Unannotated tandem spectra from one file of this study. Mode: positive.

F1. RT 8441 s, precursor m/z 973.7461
Mass	relative abundance
90.0912	1050
130.1590	316
287.2331	200
430.9094	504
653.5399	292
765.8298	280
769.9535	372
905.7532	10000
906.7605	1826
957.9528	207

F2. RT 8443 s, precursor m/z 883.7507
Mass	relative abundance
105.0691	2809
226.9481	3384
261.2172	5587
265.2509	3003
291.1875	5366
383.3251	3323
397.9122	3323
408.9212	1819
475.3807	1950
477.3858	1716
491.3979	1541
519.4388	1499
601.5150	10000
602.3946	2163
602.5107	2973
603.5334	4586
604.5433	4609
604.9764	4107
605.5479	1691
610.8800	1640
631.4897	1590
645.4286	1464
725.1620	1617
815.5861	3238
865.7280	1696
865.7620	4289
866.7369	3729
878.7291	1278

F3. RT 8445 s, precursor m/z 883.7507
Mass	relative abundance
84.0515	568
90.9763	507
123.1161	239
227.9564	442
261.2196	511
339.2914	330
341.2999	478
449.3573	644
465.3874	435
517.4212	652
527.4670	1002
561.4873	321
585.4861	228
601.5198	2402
602.5101	466
603.5317	229
604.5458	461
605.5497	524
614.5173	293
621.5345	237
624.5033	201
722.8130	421
748.8275	286
809.7373	217
816.4830	580
828.7430	339
865.7610	865
883.7460	10000

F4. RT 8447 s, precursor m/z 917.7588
Mass	relative abundance
60.0544	518
60.0796	758
74.0954	3232
226.9499	1066
355.2603	807
441.9020	66
508.8656	178
534.7544	307
551.0212	122
615.5191	492
615.5857	118
618.4984	84
637.5173	118
645.8558	212
661.5057	416
728.8151	83
759.6703	210
781.5414	249
782.5789	156
899.5095	129
917.7523	10000

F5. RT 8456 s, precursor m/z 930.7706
Mass	relative abundance
46.0660	7837
47.0694	285
74.0968	754
930.7576	10000

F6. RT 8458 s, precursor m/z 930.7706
Mass	relative abundance
46.0659	9126
47.0687	595
74.0962	434
121.1011	188
930.7568	10000

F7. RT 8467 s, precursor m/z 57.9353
Mass	relative abundance
42.0345	3105
43.2408	183
57.9350	10000

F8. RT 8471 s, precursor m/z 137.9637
Mass	relative abundance
52.9478	6089
68.0153	2498
78.0380	396
96.8921	10000
96.9242	502
111.0079	4646

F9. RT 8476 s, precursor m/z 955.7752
Mass	relative abundance
46.0656	421
72.0805	359
74.0971	10000
100.1109	732
284.2758	299
673.5183	219
955.7681	5508

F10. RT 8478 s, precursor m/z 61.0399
Mass	relative abundance
44.0139	10000
44.0508	8501
44.0755	215

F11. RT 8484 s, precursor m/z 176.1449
Mass	relative abundance
44.0495	426
55.0530	1071
57.9357	587
72.0799	10000
82.9573	941
93.0673	967
98.9822	460
100.1113	8472
102.9732	258
116.0850	1748
118.1214	2883
144.1213	1278

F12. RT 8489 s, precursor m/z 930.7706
Mass	relative abundance
46.0657	5200
47.0690	375
74.0956	131
604.5310	105
626.5153	115
930.7581	10000

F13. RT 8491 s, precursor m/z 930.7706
Mass	relative abundance
46.0656	5073
47.0694	515
74.0966	191
90.9771	109
930.7582	10000

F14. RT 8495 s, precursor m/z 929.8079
Mass	relative abundance
46.0660	10000
47.0694	589

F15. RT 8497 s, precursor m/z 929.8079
Mass	relative abundance
46.0658	10000
47.0691	356

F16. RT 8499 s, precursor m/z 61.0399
Mass	relative abundance
44.0127	4666
44.0516	1980
45.0529	10000
45.1363	833
46.0602	4028
61.0401	9497

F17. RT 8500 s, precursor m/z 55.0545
Mass	relative abundance
53.9391	10000
54.9375	3176
54.9449	1829
55.0452	420

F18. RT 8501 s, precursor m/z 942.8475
Mass	relative abundance
46.0661	659
59.0613	233
60.0558	1317
60.0816	10000
61.0765	322
86.0945	322
226.9525	297
738.9002	238

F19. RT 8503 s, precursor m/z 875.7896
Mass	relative abundance
72.0898	1643
97.1002	1127
112.0845	1028
141.1252	1714
158.9561	1674
163.1087	1898
165.0893	2944
203.1380	930
261.2159	1555
264.2375	1011
290.2557	1033
341.2991	1643
342.3090	1630
429.3719	2262
574.4866	1716
575.4981	5054
576.5070	7349
577.5128	6348
578.5189	7568
579.5331	2729
580.5395	3982
601.5096	3196
602.5179	10000
603.5248	3547
775.6558	1627
808.5641	1688
858.7630	1754
875.7884	7397

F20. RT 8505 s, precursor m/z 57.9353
Mass	relative abundance
42.0349	1459
43.0419	1893
44.0497	258
56.0494	349
57.9351	10000

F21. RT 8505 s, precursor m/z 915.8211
Mass	relative abundance
46.0665	1615
81.9433	375
155.1772	1096
242.9253	218
362.9178	348
369.3520	104
401.8598	478
412.8689	331
545.4641	79
576.2606	565
592.5428	187
603.5294	223
604.5496	798
614.5083	238
614.6186	431
644.3215	109
654.3016	312
717.4758	404
743.0249	242
755.4400	55
897.8964	447
897.9678	81
915.8176	10000

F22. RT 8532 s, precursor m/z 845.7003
Mass	relative abundance
46.0644	1138
158.9613	1282
226.9500	589
280.7543	52
316.8536	237
338.8634	113
445.9544	317
450.3431	358
489.1346	443
489.1801	92
565.5085	779
583.8092	149
610.9882	465
619.0353	647
702.4903	670
711.0790	260
778.5251	275
783.5997	169
813.1594	52
828.7239	430
829.0543	685
829.1260	74
845.6974	10000

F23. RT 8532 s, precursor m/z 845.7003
Mass	relative abundance
226.9518	176
303.0311	111
342.6900	181
431.0406	242
462.9011	163
475.1303	223
541.6709	240
572.7872	285
574.7554	86
574.8641	1337
579.4029	360
607.8257	165
778.5309	319
787.7271	100
804.9459	357
815.0943	147
827.7273	51
845.6966	10000

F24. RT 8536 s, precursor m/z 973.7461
Mass	relative abundance
44.0500	528
88.1102	577
90.0888	282
90.9761	948
430.9069	776
566.8942	239
633.9031	597
769.8750	365
770.8425	239
828.0805	287
829.7250	235
905.7548	10000
906.6412	239
906.6707	225
906.7602	2465
939.4630	220
973.7444	1520

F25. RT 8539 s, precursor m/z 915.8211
Mass	relative abundance
60.0812	2883
109.0739	1809
123.1159	1943
158.9637	437
216.9196	1135
343.2251	1879
396.8524	347
430.9159	1414
437.9466	567
451.2755	1366
576.8356	273
586.7728	312
601.5170	1251
602.5096	1915
635.4843	370
636.6614	1722
636.8905	2571
647.2238	476
656.8783	704
711.7946	396
733.8408	484
764.5945	1224
780.5544	1649
825.4567	1018
848.0056	867
848.1606	381
848.5449	1216
915.8215	10000

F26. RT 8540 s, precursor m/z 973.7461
Mass	relative abundance
90.0911	1299
91.0943	800
200.9516	335
265.2515	313
325.1367	260
524.8356	280
540.8872	477
623.4940	209
653.5571	364
807.5750	323
838.6685	326
905.6443	297
905.7544	10000
905.9882	253
906.7561	2732
907.0919	371
973.7417	1289

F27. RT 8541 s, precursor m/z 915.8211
Mass	relative abundance
69.0435	1786
226.9474	254
247.2382	1071
300.2412	1101
362.9232	248
440.8676	696
476.7921	190
493.1189	170
505.1690	210
579.8527	2103
618.5316	490
633.5403	787
644.8367	260
779.5989	389
780.5408	242
872.4756	1775
883.7164	90
907.0569	589
915.8161	10000

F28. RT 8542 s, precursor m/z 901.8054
Mass	relative abundance
69.0699	222
83.0856	205
95.0852	264
245.2256	279
263.2362	461
264.2372	224
265.2513	202
339.2896	250
340.2929	267
575.4979	211
576.5074	440
601.5172	4465
602.5213	10000
603.5310	3469
604.5367	4841
605.5389	304
628.5355	293
866.7621	272
884.7777	1339
901.8036	4880

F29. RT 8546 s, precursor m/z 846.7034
Mass	relative abundance
90.9792	589
115.1111	1104
115.1524	78
226.9483	587
303.2247	289
304.8939	694
360.8587	278
362.9171	179
516.8559	174
642.7896	542
657.8032	187
745.3557	314
780.5359	59
783.3641	223
815.0038	159
815.2164	267
842.3903	128
846.6998	10000

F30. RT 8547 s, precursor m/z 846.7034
Mass	relative abundance
90.9763	1050
226.9493	886
234.7921	58
516.8516	727
550.4894	74
552.4590	183
559.4940	462
563.5067	578
574.1061	220
575.5069	729
607.4993	614
607.5507	69
642.7363	303
662.7646	427
664.7251	209
669.1161	170
688.4122	221
778.9733	208
780.8088	120
787.8270	138
815.2188	220
824.0432	122
846.6990	10000

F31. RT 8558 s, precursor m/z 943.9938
Mass	relative abundance
60.0808	4626
61.0827	1429
86.9076	1066
100.1110	4753
146.9809	1561
158.9644	354
245.2210	748
551.4988	822
594.7905	719
603.3337	617
603.5229	1024
604.5491	203
671.8655	269
758.4399	389
790.5693	172
799.6106	303
843.1221	627
857.6990	363
876.5654	194
897.8125	481
897.8721	155
914.6434	628
927.7703	679
943.9901	10000

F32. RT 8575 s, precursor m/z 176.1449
Mass	relative abundance
44.0504	4846
59.0296	1340
72.0805	6006
86.9480	882
100.0789	1326
100.1109	10000
103.0547	1119
113.9858	325
117.9591	1689
129.9792	3884
144.1166	4517

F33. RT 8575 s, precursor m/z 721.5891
Mass	relative abundance
184.0754	676
224.0388	81
282.2784	431
306.2722	222
313.1812	432
320.0187	367
353.2435	1814
354.1599	69
380.9439	221
384.8360	87
439.1481	366
518.7107	156
544.9755	514
625.7290	144
721.5842	10000

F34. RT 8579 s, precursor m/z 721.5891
Mass	relative abundance
154.0597	304
226.9437	213
353.2420	1054
372.8836	98
417.8302	214
449.8488	128
503.9063	100
539.7980	134
553.7960	278
657.1216	91
689.7570	137
721.5883	10000

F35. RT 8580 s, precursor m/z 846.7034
Mass	relative abundance
123.0426	1107
226.9327	457
237.8416	113
336.9341	136
362.2711	559
430.9095	697
438.8594	131
484.4085	173
516.8463	175
611.7735	580
622.1329	291
719.3590	82
778.5649	64
814.9264	240
829.1187	471
829.5850	269
844.6976	115
846.6991	10000

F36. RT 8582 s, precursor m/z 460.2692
Mass	relative abundance
46.0661	10000
76.9970	604
81.0684	1114
119.0851	6782
121.0490	675
163.1057	485
203.1060	900
205.1057	919
254.1366	1130
268.1559	564
279.1397	537
281.1291	591
315.8192	580
351.8461	726
353.8237	638
367.7998	1008
368.8070	673
383.8694	417
384.8607	908
415.2174	338
427.8236	4573
428.0941	549
428.3598	1292
428.6625	591

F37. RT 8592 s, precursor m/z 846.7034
Mass	relative abundance
158.9616	1039
280.9621	230
374.8948	393
448.9398	2048
463.2126	367
496.9340	940
514.6787	203
574.8072	146
608.9333	199
632.9879	389
643.0309	1462
702.4360	250
715.4768	363
738.1223	430
778.5385	532
787.4739	124
787.5239	590
828.6638	551
833.4454	189
846.6999	10000

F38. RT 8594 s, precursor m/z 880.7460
Mass	relative abundance
64.9781	238
74.0967	4417
106.0734	220
226.9451	98
240.2404	170
258.2498	211
551.5071	260
579.5287	554
600.4935	190
607.5621	507
618.8365	145
624.4939	185
625.7360	103
676.8586	220
694.7172	119
744.6957	177
812.6019	237
880.7428	10000

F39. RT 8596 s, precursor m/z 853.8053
Mass	relative abundance
46.0658	10000
47.0693	2269
170.1218	1170
378.9041	245
415.1971	201
533.3638	345
549.4843	453
551.4882	381
554.5162	607
571.4725	411
580.5149	513
650.8666	876
777.6542	229
785.3635	320
853.8067	372

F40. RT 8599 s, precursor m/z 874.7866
Mass	relative abundance
74.0961	2494
90.9754	961
100.1137	2505
161.1317	1257
261.2138	1093
263.2364	1578
289.2534	1351
294.9323	1423
313.2719	2654
345.2731	1642
362.9207	1224
448.9289	1003
456.3099	1429
551.5027	10000
573.4848	1586
575.4965	8877
577.5158	7026
579.5322	1256
590.4461	2242
601.5163	9302
602.5188	4189
603.5408	1130
608.8702	1011
732.8022	1377
771.4895	1072
806.5592	5161
857.7414	1843
874.7921	6680

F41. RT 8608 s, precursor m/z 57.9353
Mass	relative abundance
42.0207	285
42.0354	2031
43.0422	1750
56.0486	94
57.9351	10000

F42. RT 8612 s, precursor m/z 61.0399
Mass	relative abundance
44.0139	10000
45.0537	3772
46.0553	1033

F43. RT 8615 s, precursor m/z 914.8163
Mass	relative abundance
64.9773	2678
65.0217	75
100.1104	715
184.9067	216
263.2299	534
575.8329	139
602.6049	914
632.8486	574
740.9029	906
746.8115	168
763.6185	159
778.5313	949
794.6334	302
847.1138	418
847.7451	190
891.8332	258
914.8076	10000

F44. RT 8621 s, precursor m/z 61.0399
Mass	relative abundance
44.0138	10000
44.0495	3606
45.0523	649
46.0608	2590
61.0392	2661

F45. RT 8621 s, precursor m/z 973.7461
Mass	relative abundance
58.0654	244
81.0690	465
90.0902	1334
100.1130	518
227.9498	577
416.2925	366
477.8384	698
650.4504	228
702.8589	274
836.4829	327
905.7509	10000
906.4866	268
906.7491	2235
911.5054	277
973.7448	963

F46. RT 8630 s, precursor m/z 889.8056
Mass	relative abundance
46.0659	2715
71.0829	1575
98.1030	1686
113.0936	648
122.1024	1124
226.9458	926
246.2312	781
264.2351	556
265.2419	444
267.0974	854
339.2913	1033
345.2704	1176
430.8974	772
525.8146	1632
589.5125	3918
590.5186	8120
591.5272	4082
592.5340	6338
601.5137	2354
602.5199	8281
603.5145	1047
629.5406	1323
630.1685	1731
844.9664	1218
872.7712	1235
874.1015	482
880.6113	476
889.8000	10000

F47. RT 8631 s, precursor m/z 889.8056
Mass	relative abundance
71.0852	408
81.0677	872
137.1328	1304
206.0129	1552
226.9467	707
327.2768	841
339.9983	531
340.0838	693
589.5131	2871
590.5154	10000
591.5298	4141
592.5350	4250
593.5278	2417
601.5151	1140
601.5331	1059
602.5159	8813
603.5182	1506
605.5377	459
606.4731	2612
617.8694	1012
630.5014	1628
668.7910	712
717.5402	1387
815.0365	880
821.4312	1124
829.7433	404
855.9702	511
889.7990	5742

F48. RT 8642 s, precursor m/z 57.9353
Mass	relative abundance
42.0340	1687
43.0423	560
57.9351	10000

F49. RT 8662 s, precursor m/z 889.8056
Mass	relative abundance
46.0660	2043
57.0703	978
90.9758	978
121.1001	732
133.1023	731
226.9462	784
237.1787	2125
264.2411	1125
324.9786	822
336.9318	851
489.4183	674
576.5030	1729
589.5153	7915
590.5211	8921
591.5336	3833
592.1465	1292
592.4372	766
592.5379	10000
593.5435	761
601.5143	5996
602.5211	8184
603.5315	2249
604.5308	4419
854.7537	863
858.2136	691
866.5868	673
872.7689	2350
889.7988	8862

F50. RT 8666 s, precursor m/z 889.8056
Mass	relative abundance
46.0661	1616
68.0589	1295
95.0863	1016
97.0933	649
107.0821	483
148.1181	627
149.1314	826
246.2264	836
263.2372	1365
287.9907	493
534.8661	611
589.5169	4194
590.5226	10000
591.5288	3911
592.5382	4385
593.5453	1213
601.5136	4985
602.5245	5273
603.5323	1453
604.5309	2112
605.4975	557
605.5342	967
617.1741	1184
678.7679	1252
696.6070	898
872.7720	1300
874.5164	1174
889.7973	4670

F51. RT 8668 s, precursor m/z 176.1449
Mass	relative abundance
42.0345	1736
44.0506	4888
58.0640	473
72.0815	10000
100.1126	7861
118.1267	217
134.8946	775
144.1167	983
161.1148	522

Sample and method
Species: Homo sapiens
Mass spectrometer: 6545 Q-TOF LC/MS
Study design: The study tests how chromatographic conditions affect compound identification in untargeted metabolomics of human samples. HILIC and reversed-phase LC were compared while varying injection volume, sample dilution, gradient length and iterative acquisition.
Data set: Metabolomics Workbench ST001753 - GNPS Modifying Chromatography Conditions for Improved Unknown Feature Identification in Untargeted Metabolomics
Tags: GNPS
